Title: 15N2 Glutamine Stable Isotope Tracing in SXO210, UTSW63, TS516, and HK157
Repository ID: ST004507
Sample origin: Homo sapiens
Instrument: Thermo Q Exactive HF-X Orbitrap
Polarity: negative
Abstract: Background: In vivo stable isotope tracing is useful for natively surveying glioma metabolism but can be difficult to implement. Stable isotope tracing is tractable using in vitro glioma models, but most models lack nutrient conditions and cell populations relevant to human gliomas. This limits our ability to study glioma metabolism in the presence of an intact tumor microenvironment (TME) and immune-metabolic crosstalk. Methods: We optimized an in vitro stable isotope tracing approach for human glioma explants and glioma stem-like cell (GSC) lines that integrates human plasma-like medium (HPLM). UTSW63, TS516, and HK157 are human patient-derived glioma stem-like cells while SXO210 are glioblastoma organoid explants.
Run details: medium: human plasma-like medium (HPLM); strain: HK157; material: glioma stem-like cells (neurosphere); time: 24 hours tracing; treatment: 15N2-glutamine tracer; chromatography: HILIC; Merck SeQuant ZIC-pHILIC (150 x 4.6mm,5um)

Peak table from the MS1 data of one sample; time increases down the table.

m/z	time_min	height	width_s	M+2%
210.088	8.16	1.0e5	10	-
635.142	8.16	9.6e4	6	-
664.117	8.16	8.5e4	10	-
143.046	8.16	8.1e4	9	-
160.007	8.16	8.0e4	6	-
511.124	8.16	8.0e4	5	-
163.991	8.16	7.0e4	7	-
351.038	8.16	6.8e4	21	-
76.520	8.16	6.2e4	8	-
223.994	8.16	5.7e4	8	-
119.037	8.16	5.5e4	17	-
296.051	8.16	5.2e4	6	-
403.988	8.16	4.9e4	10	-
239.077	8.16	4.7e4	22	-
367.011	8.16	4.2e4	8	-
444.042	8.16	4.2e4	6	-
89.037	8.16	4.1e4	5	-
387.996	8.16	3.6e4	8	-
387.014	8.16	3.5e4	8	-
329.055	8.18	3.5e5	10	-
366.014	8.18	1.9e5	10	-
186.038	8.18	1.9e5	7	-
288.066	8.18	1.8e5	8	-
345.029	8.18	1.8e5	9	-
72.009	8.18	1.2e5	9	-
410.050	8.18	1.0e5	10	-
285.986	8.18	9.4e4	6	-
388.014	8.18	7.6e4	9	-
323.037	8.18	6.4e4	18	-
657.124	8.18	6.4e4	6	-
171.139	8.18	6.0e4	55	-
299.025	8.18	5.9e4	8	-
448.017	8.18	4.7e4	6	-
260.089	8.18	4.6e4	5	-
673.098	8.18	4.5e4	6	-
142.996	8.18	4.2e4	19	-
236.030	8.18	4.0e4	6	-
314.062	8.18	3.5e4	7	-
196.983	8.18	3.4e4	16	-
195.051	8.20	3.6e5	18	-
